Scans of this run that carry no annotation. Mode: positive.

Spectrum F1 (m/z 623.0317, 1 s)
289.924[43];
331.939[72];
351.948[61];
393.959[152];
413.968[105];
415.962[95];
455.981[136];
475.987[142];
477.983[312];
540.003[852];
541.003[74];
558.014[306];
623.032[1000]

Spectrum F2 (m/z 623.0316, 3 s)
289.924[55];
331.939[80];
351.947[63];
393.960[165];
413.969[107];
415.962[114];
455.980[140];
457.976[44];
475.989[161];
477.983[336];
540.003[830];
541.006[100];
558.013[297];
623.033[1000]

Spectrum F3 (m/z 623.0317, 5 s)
289.926[49];
331.939[80];
351.945[61];
393.961[131];
413.966[105];
415.961[127];
455.981[160];
475.989[181];
477.982[322];
540.003[861];
541.008[101];
558.013[329];
623.033[1000]

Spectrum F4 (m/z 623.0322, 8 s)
289.926[51];
291.920[46];
331.939[90];
351.947[71];
393.960[178];
395.958[40];
413.967[126];
415.962[121];
455.980[154];
475.987[198];
477.983[326];
478.984[41];
540.002[857];
541.005[76];
558.014[304];
623.032[1000]

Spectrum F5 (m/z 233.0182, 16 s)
94.019[1000];
100.964[47];
118.979[160];
126.984[53];
136.903[103];
136.991[68];
138.018[56];
144.999[107];
163.010[77];
191.011[48]

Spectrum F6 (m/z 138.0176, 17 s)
77.983[129];
78.992[31];
92.003[535];
93.010[193];
94.019[638];
95.029[40];
96.000[138];
107.030[171];
110.017[342];
125.006[87];
138.018[1000]

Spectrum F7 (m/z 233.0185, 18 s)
94.019[1000];
102.963[42];
104.064[59];
110.023[52];
118.978[96];
124.036[372];
130.981[44];
136.901[200];
136.992[118];
138.019[198];
145.000[159];
148.998[43];
153.005[45];
174.044[41];
179.008[46];
231.105[64]

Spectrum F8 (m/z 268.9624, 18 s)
120.040[70];
138.018[284];
138.055[61];
141.030[186];
146.083[53];
165.070[153];
183.082[171];
210.098[76];
211.082[1000];
212.085[104]

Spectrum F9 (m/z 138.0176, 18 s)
77.985[104];
78.992[125];
80.000[38];
92.003[393];
93.011[245];
94.019[533];
95.019[68];
96.000[92];
107.030[147];
109.008[80];
110.017[209];
118.995[189];
120.039[45];
122.019[111];
123.029[60];
125.008[50];
136.025[134];
138.018[1000]

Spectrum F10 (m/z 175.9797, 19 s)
83.000[53];
95.023[53];
95.999[1000];
100.964[107];
101.963[54];
102.981[55];
118.976[80];
120.040[93];
126.984[89];
132.041[129];
134.021[63];
136.985[92];
138.989[64];
146.980[47];
147.020[61];
152.986[48];
160.033[47];
168.991[66]

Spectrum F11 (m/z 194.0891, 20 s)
92.003[103];
106.021[69];
107.030[1000];
108.035[173];
110.029[133];
120.041[91];
123.003[67];
124.001[54];
132.042[117];
134.021[72];
134.059[44];
136.038[43];
138.029[447];
148.039[110];
150.055[45];
192.076[40];
194.090[616]

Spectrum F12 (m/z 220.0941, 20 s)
107.030[40];
110.016[43];
118.993[98];
120.040[47];
135.028[37];
136.024[365];
136.992[47];
148.026[829];
160.028[910];
161.030[72];
176.063[129];
185.052[40];
186.048[53];
187.054[51];
202.081[214];
220.094[1000]

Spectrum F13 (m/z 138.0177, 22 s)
91.979[75];
92.003[529];
93.010[642];
93.982[164];
94.018[585];
95.999[123];
107.029[147];
108.001[111];
110.018[638];
111.997[292];
118.995[566];
119.998[111];
120.042[99];
122.020[95];
123.027[90];
125.009[103];
136.038[352];
138.017[1000]

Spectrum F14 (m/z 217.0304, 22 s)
98.930[367];
100.963[129];
110.018[119];
116.945[200];
118.978[306];
124.024[104];
125.030[90];
132.997[93];
134.959[91];
136.024[333];
136.992[179];
137.034[92];
144.998[114];
148.027[1000];
157.002[101];
160.028[671];
176.062[98];
202.082[154]

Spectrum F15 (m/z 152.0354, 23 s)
80.000[147];
93.010[42];
107.029[42];
108.002[69];
109.009[1000];
110.015[123];
122.019[110];
123.027[53];
134.022[44];
150.056[129];
152.036[245]

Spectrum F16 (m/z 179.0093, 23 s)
92.003[401];
93.011[1000];
94.018[248];
95.999[215];
100.964[208];
107.030[996];
108.002[299];
110.018[248];
118.978[241];
120.040[684];
122.020[416];
123.028[314];
132.042[245];
134.022[649];
136.038[886];
137.045[307];
162.059[442];
164.037[420]

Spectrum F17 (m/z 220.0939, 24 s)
98.930[212];
107.030[159];
110.017[304];
116.944[141];
118.979[89];
118.994[91];
120.040[117];
132.042[99];
134.021[135];
136.024[287];
148.027[1000];
149.031[85];
160.029[764];
176.074[224];
194.089[110];
202.081[241];
218.093[157];
220.094[915]

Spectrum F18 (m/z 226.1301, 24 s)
70.013[217];
84.033[206];
100.963[261];
118.978[348];
125.031[1000];
134.023[254];
134.993[241];
136.037[235];
136.993[406];
138.018[265];
141.998[169];
153.007[210];
154.040[516];
164.036[182];
178.043[701];
209.102[873];
224.067[280];
224.102[401]

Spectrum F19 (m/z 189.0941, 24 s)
84.032[107];
86.048[533];
110.018[137];
118.024[123];
118.977[140];
122.020[154];
132.039[306];
134.022[357];
144.044[524];
145.050[177];
146.022[139];
146.058[181];
147.031[126];
158.065[156];
160.079[1000];
162.059[114];
173.050[129];
187.057[133]

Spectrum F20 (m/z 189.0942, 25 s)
86.049[313];
118.025[98];
120.040[128];
122.020[174];
130.027[93];
131.031[113];
132.042[251];
133.014[115];
134.021[260];
144.044[781];
145.051[262];
146.027[144];
146.060[149];
148.038[108];
158.063[167];
160.078[1000];
161.081[143];
172.045[104]

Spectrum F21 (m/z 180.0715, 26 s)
92.003[139];
93.011[236];
95.999[212];
106.022[140];
107.030[383];
108.001[212];
120.041[377];
122.020[251];
123.028[260];
134.022[491];
136.038[1000];
137.045[255];
151.028[233];
162.057[203];
164.037[389];
178.056[236];
178.093[183];
180.072[860]

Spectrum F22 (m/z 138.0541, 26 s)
79.999[115];
92.003[474];
93.011[417];
93.983[210];
94.018[506];
95.999[325];
107.030[121];
108.002[191];
108.038[159];
110.018[1000];
111.998[267];
118.994[477];
120.039[208];
122.020[142];
123.028[500];
125.006[170];
136.038[952];
138.054[691]

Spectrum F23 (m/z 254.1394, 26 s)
70.013[41];
98.015[71];
120.040[81];
122.020[40];
125.031[177];
162.022[41];
167.086[314];
194.100[72];
195.085[1000];
196.087[74];
252.101[83];
254.138[117]

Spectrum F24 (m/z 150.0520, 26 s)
80.001[78];
92.003[38];
94.018[62];
104.005[65];
106.022[43];
107.028[54];
108.001[199];
109.009[200];
117.016[62];
120.004[69];
122.020[238];
123.027[86];
126.015[63];
131.022[84];
133.014[85];
134.022[89];
148.039[48];
150.056[1000]

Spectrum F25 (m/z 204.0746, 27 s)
107.030[325];
108.001[47];
118.979[44];
125.008[57];
131.033[45];
132.043[92];
134.022[54];
144.044[162];
145.043[35];
146.060[37];
158.063[246];
159.069[70];
160.031[49];
178.056[39];
186.062[119];
187.069[84];
202.059[81];
204.075[1000]

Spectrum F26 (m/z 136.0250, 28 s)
80.001[95];
91.978[214];
92.004[134];
93.011[261];
93.994[103];
94.018[134];
95.999[129];
107.028[79];
108.002[178];
108.038[148];
109.009[77];
110.018[317];
118.023[95];
118.994[1000];
120.002[81];
123.028[349];
134.022[153];
134.058[74]

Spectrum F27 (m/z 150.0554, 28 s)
80.000[103];
80.985[66];
94.020[39];
104.006[37];
107.028[60];
108.001[273];
109.009[293];
117.016[55];
120.003[117];
122.020[157];
123.027[39];
126.015[102];
131.024[37];
133.015[61];
134.021[83];
135.028[35];
148.040[45];
150.056[1000]

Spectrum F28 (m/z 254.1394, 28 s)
98.015[92];
125.031[191];
167.086[274];
195.084[1000];
196.088[80];
252.102[59];
254.139[102]

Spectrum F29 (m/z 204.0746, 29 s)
107.029[385];
108.001[56];
125.007[75];
132.042[73];
134.023[66];
144.044[228];
145.045[49];
146.060[58];
158.062[250];
159.069[71];
160.041[45];
174.059[54];
178.056[48];
186.025[41];
186.061[108];
187.069[82];
202.059[245];
204.075[1000]

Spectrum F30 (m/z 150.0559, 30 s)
80.000[93];
80.985[98];
81.008[23];
95.999[21];
104.007[34];
108.002[262];
109.010[285];
110.015[46];
117.018[26];
120.004[173];
120.040[22];
122.020[118];
123.027[22];
125.008[22];
126.016[111];
133.013[26];
134.022[95];
150.057[1000]

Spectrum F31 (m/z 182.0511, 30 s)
107.029[172];
108.002[431];
109.010[255];
110.017[67];
118.978[68];
120.039[79];
122.020[225];
123.027[169];
134.023[74];
136.038[1000];
137.043[110];
138.018[72];
139.027[68];
151.027[244];
164.037[218];
180.072[329];
180.108[76];
182.050[205]

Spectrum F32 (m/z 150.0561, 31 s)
80.000[63];
80.985[210];
92.002[33];
93.012[37];
94.018[47];
107.018[39];
108.001[210];
109.009[273];
110.014[39];
120.004[102];
122.020[143];
126.015[111];
132.044[43];
133.016[55];
134.022[75];
135.029[48];
148.039[39];
150.056[1000]

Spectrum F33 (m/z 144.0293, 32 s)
83.996[1000];
98.050[91];
100.996[60];
104.005[52];
117.015[60];
118.024[66];
118.977[45];
131.023[59];
132.031[58];
136.994[45];
142.011[59];
142.050[51]

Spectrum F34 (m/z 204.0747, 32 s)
107.030[405];
120.041[84];
130.026[77];
132.041[155];
133.014[77];
134.022[161];
144.044[256];
146.025[99];
147.033[77];
148.040[133];
158.027[77];
158.063[309];
160.040[126];
174.061[135];
186.026[131];
186.062[141];
202.058[528];
204.075[1000]

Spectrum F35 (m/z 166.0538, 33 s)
91.007[59];
93.023[47];
94.019[50];
103.010[708];
106.022[44];
107.018[95];
108.001[67];
108.024[46];
109.009[77];
118.023[46];
119.020[121];
120.040[1000];
121.043[89];
122.019[87];
123.028[133];
133.014[43];
164.038[45];
166.054[142]

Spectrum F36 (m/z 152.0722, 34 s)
79.999[101];
80.985[342];
92.003[152];
93.011[543];
94.017[146];
106.022[131];
108.002[195];
109.009[303];
110.016[150];
120.004[123];
122.020[252];
123.025[97];
126.016[124];
134.022[181];
137.011[162];
137.046[92];
150.056[1000];
152.072[115]

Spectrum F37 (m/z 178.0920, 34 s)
92.003[66];
106.022[65];
107.030[703];
108.037[261];
120.040[526];
121.047[180];
122.019[85];
132.042[522];
133.014[133];
133.048[93];
134.022[113];
134.058[71];
136.037[83];
146.059[60];
148.040[67];
165.046[61];
176.040[59];
178.092[1000]

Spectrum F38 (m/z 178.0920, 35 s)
92.002[79];
106.022[80];
107.030[576];
108.001[44];
108.037[276];
120.040[435];
121.048[143];
131.023[44];
132.042[479];
133.014[47];
133.049[108];
134.022[62];
134.058[61];
136.038[78];
148.039[59];
165.046[57];
176.040[54];
178.092[1000]

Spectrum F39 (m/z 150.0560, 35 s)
80.000[63];
80.984[134];
92.002[91];
93.011[421];
96.000[68];
106.021[215];
107.029[128];
108.001[137];
109.010[161];
119.021[76];
122.019[210];
126.016[73];
132.041[125];
133.016[68];
134.021[96];
135.027[67];
148.076[77];
150.056[1000]

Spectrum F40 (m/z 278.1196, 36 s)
96.035[100];
98.930[87];
119.009[78];
123.004[180];
136.038[90];
137.022[330];
149.023[99];
161.027[72];
165.022[135];
170.028[101];
183.050[90];
201.064[326];
216.040[249];
232.109[181];
260.107[377];
276.104[170];
276.137[74];
278.120[1000]

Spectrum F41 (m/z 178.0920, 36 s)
92.003[109];
106.022[107];
107.030[651];
108.001[85];
108.037[298];
117.017[76];
120.041[523];
121.048[155];
122.020[100];
125.007[73];
132.042[486];
133.048[127];
134.022[72];
136.038[149];
148.040[67];
160.042[68];
165.045[119];
178.092[1000]

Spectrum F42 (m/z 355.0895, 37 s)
116.993[46];
135.006[143];
144.992[117];
163.006[1000];
164.009[90];
178.041[48]

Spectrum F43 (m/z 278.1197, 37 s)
91.007[81];
98.931[83];
119.008[121];
120.040[79];
123.004[137];
136.038[180];
137.022[334];
149.024[97];
165.022[149];
183.051[84];
189.061[86];
201.064[278];
202.064[71];
216.041[232];
232.110[174];
260.107[351];
276.104[161];
278.120[1000]

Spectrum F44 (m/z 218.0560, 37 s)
98.931[58];
107.029[45];
131.034[41];
132.042[142];
144.045[141];
146.060[150];
151.027[95];
158.062[48];
160.033[42];
169.005[39];
172.045[100];
174.060[123];
175.032[40];
188.041[153];
189.047[43];
190.057[111];
216.076[147];
218.056[1000]

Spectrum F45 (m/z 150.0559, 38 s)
80.000[98];
80.984[114];
93.011[342];
94.019[122];
95.999[130];
106.022[261];
107.028[88];
108.002[185];
109.009[220];
120.004[82];
122.019[500];
124.036[75];
132.042[110];
134.022[110];
137.046[88];
148.038[81];
148.076[143];
150.056[1000]

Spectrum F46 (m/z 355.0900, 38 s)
135.006[136];
144.992[124];
163.006[1000];
164.010[86];
178.042[67]

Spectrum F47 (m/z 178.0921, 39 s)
80.984[493];
107.030[677];
108.001[105];
108.037[324];
120.040[417];
121.047[160];
122.020[140];
123.027[109];
132.043[498];
133.015[112];
133.049[129];
134.022[116];
134.058[102];
136.038[158];
150.020[139];
160.043[119];
165.045[96];
178.092[1000]

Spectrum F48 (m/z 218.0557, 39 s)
98.931[119];
107.029[80];
108.002[79];
116.945[87];
120.040[74];
132.042[179];
144.045[137];
146.061[190];
150.934[60];
151.028[78];
162.058[82];
172.046[88];
174.061[128];
188.043[92];
189.048[68];
190.057[141];
216.076[280];
218.056[1000]

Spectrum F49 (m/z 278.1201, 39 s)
91.008[124];
98.930[229];
116.029[139];
116.945[198];
119.008[124];
120.039[137];
123.004[189];
136.038[685];
137.023[222];
165.023[104];
183.050[114];
201.064[174];
216.039[178];
232.108[135];
260.108[362];
276.101[397];
276.139[135];
278.120[1000]

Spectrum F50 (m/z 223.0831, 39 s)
91.007[74];
103.011[255];
120.040[1000];
122.020[120];
133.015[70];
134.023[144];
136.036[145];
146.024[67];
147.029[70];
148.041[197];
150.047[71];
162.058[119];
164.039[61];
176.042[104];
176.076[89];
178.055[219];
204.074[85];
221.105[95]

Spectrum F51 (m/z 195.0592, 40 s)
83.011[68];
110.029[227];
123.003[136];
138.029[1000];
139.032[59];
195.059[299]

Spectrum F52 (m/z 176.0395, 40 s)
80.984[1000];
81.988[41];
107.029[180];
108.000[41];
108.037[60];
120.040[84];
130.026[44];
132.042[108];
159.025[44];
159.057[53];
160.031[131];
174.060[44];
176.040[87]

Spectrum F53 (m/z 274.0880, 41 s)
195.060[42];
213.053[35];
215.067[39];
216.040[93];
226.024[39];
244.039[134];
258.055[64];
259.063[759];
260.067[112];
274.088[1000]

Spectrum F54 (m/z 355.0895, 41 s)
135.006[141];
144.992[108];
163.006[1000];
164.010[103];
178.042[98];
224.052[40]

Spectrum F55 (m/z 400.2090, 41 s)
70.013[249];
127.048[809];
141.066[417];
147.042[147];
155.047[1000];
157.064[191];
163.007[148];
169.065[370];
169.103[310];
195.059[819];
198.093[177];
204.038[135];
226.094[611];
244.107[844];
245.111[172];
254.128[161];
301.133[437];
398.167[184]

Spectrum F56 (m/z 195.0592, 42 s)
83.011[70];
110.029[229];
123.003[147];
138.029[1000];
139.031[54];
195.059[296]

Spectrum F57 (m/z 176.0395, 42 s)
80.984[1000];
81.988[48];
107.030[135];
130.026[54];
131.034[70];
132.042[77];
144.045[211];
174.060[427];
176.039[49]

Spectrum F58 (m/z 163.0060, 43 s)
88.991[1000];
94.018[100];
106.021[101];
109.009[110];
116.993[267];
120.040[138];
122.020[205];
123.029[160];
133.015[163];
134.022[159];
135.006[373];
136.038[243];
145.040[152];
147.986[209];
148.041[308];
148.994[204];
149.047[193];
161.038[427]

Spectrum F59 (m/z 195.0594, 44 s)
83.011[76];
110.028[246];
123.003[126];
138.029[1000];
139.032[53];
195.059[293]

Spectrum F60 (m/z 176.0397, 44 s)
80.984[662];
92.003[46];
107.029[198];
125.008[102];
130.027[89];
131.034[127];
132.042[125];
144.045[484];
145.049[68];
146.060[93];
173.052[99];
174.060[1000]

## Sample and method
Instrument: impact HD
Sample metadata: material: ground coffee culture extract; run type: medium control; extract: 50% methanol in water; time: day 1
Dataset: Paenibacillus and Pseudomonas | coffee culture | MS POS
Keywords: Coffee, Microbial culture
